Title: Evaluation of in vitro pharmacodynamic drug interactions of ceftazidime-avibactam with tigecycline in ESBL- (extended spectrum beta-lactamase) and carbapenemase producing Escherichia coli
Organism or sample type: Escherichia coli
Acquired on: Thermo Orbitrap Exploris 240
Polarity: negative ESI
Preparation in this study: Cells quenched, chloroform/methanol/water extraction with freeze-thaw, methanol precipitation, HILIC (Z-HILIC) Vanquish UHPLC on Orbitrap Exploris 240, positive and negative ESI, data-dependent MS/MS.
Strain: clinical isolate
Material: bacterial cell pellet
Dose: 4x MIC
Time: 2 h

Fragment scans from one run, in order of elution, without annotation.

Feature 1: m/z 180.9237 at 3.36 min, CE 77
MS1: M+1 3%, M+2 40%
(45.4273,18) | (46.5888,18) | (55.5659,19) | (55.6193,19) | (83.0253,100) | (92.9774,22)

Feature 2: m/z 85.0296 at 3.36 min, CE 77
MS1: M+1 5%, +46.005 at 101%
(85.0299,100)

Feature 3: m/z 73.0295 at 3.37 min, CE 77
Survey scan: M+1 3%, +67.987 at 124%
(40.3004,2) | (73.0296,100)

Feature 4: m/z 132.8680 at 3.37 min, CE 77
(42.0476,2) | (53.0493,2) | (58.4853,2) | (59.7721,2) | (60.6735,2) | (93.7512,2) | (132.8681,100)

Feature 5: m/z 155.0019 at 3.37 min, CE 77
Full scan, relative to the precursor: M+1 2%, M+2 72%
(85.4893,100)

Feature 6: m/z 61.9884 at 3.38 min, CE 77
(45.9935,7) | (61.9885,100)

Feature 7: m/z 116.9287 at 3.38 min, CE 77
(47.1625,4) | (54.7916,4) | (99.9261,36) | (116.9288,100)

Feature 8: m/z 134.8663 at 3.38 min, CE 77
(99.9260,3) | (134.8656,100)

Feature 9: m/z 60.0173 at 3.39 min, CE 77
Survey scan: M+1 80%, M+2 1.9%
(60.0173,100)

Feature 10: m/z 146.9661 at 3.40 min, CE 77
(45.9936,4) | (61.9885,100)

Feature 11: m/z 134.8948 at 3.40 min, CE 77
(92.0255,7) | (97.9401,7) | (99.9260,13) | (124.0367,5) | (134.8948,100)

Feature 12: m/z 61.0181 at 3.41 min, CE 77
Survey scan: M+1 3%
(61.0181,100)

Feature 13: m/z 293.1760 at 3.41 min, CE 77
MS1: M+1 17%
(71.0141,6) | (96.9604,4) | (143.8253,2) | (192.1165,7) | (193.1046,2) | (220.1470,55) | (221.1548,100) | (236.1055,58) | (236.1338,4) | (270.7607,2) | (274.8805,5) | (293.1788,3)

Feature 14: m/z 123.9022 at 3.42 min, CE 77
(53.8792,8) | (66.5707,7) | (74.7511,7) | (123.9022,100)

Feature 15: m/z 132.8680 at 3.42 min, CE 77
(53.5277,2) | (73.7482,2) | (92.4182,2) | (117.7733,2) | (132.8681,100)

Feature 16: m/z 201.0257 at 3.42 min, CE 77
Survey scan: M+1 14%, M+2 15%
(59.0139,100) | (67.3196,7) | (151.2917,7) | (155.8048,8) | (162.8202,8)

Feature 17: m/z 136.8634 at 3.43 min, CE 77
(44.6019,5) | (52.5825,4) | (76.4609,4) | (85.8352,5) | (125.2677,5) | (136.8629,100)

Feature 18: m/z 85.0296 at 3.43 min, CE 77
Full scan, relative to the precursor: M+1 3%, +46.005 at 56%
(64.3335,28) | (85.0297,100)

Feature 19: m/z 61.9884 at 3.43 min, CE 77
(45.9935,7) | (61.9885,100)

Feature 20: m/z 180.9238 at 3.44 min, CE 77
(43.1905,14) | (47.0812,14) | (83.0253,100) | (83.2498,16)

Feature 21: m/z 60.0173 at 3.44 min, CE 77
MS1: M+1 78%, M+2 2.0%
(60.0173,100)

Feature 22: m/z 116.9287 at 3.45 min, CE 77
(71.0504,5) | (99.9260,41) | (116.9288,100)

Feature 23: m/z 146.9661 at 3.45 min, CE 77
(45.9935,4) | (61.9885,100)

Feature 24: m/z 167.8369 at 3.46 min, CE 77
(51.1863,5) | (70.1558,5) | (81.0804,5) | (84.4516,5) | (97.6820,5) | (132.8681,100) | (167.8372,16)

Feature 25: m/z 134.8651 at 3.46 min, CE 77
(66.7755,2) | (99.9262,5) | (134.8656,100)

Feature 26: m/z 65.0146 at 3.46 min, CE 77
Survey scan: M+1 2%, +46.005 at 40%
(63.7227,4) | (65.0146,100)

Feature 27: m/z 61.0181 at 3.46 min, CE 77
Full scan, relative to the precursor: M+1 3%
(61.0181,100)

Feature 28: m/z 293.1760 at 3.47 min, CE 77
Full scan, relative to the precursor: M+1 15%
(71.0141,6) | (71.9119,2) | (96.9604,3) | (176.2058,3) | (192.1160,7) | (209.7787,2) | (218.0943,3) | (220.1469,50) | (221.1548,100) | (236.1055,58) | (274.8806,7)

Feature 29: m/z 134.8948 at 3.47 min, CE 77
(99.9259,17) | (113.1486,7) | (134.8945,100)

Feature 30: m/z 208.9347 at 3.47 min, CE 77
(48.1006,86) | (56.4898,90) | (69.9454,97) | (78.6807,91) | (85.9030,90) | (99.6970,90) | (150.3308,100)

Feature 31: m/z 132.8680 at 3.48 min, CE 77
(41.0262,2) | (65.0145,5) | (106.0406,3) | (132.8680,100)

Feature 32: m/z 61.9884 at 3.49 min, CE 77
(45.9935,6) | (61.9885,100)

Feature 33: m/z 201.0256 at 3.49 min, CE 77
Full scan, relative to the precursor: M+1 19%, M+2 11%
(51.1710,11) | (51.1744,12) | (55.7094,13) | (59.0139,100) | (123.9937,10) | (174.0159,11)

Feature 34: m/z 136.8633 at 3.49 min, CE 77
(73.4776,5) | (76.5830,5) | (86.2714,5) | (92.4532,4) | (93.2033,6) | (136.8630,100)

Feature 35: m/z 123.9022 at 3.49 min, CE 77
(58.9474,8) | (75.1133,8) | (83.0896,7) | (91.4458,7) | (123.9023,100)

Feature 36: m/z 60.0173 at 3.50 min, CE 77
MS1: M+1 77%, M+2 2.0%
(60.0173,100)

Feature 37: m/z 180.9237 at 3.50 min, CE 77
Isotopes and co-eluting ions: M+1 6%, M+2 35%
(83.0252,100) | (103.9353,16) | (138.8428,18) | (180.9227,28)

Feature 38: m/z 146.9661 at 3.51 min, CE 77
(45.9935,5) | (61.9884,100)

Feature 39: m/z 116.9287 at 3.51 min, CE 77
(42.2980,3) | (75.9406,4) | (90.5485,4) | (99.9258,34) | (116.9288,100)

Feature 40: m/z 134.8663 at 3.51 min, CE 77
(70.9967,2) | (99.9261,3) | (134.8656,100)
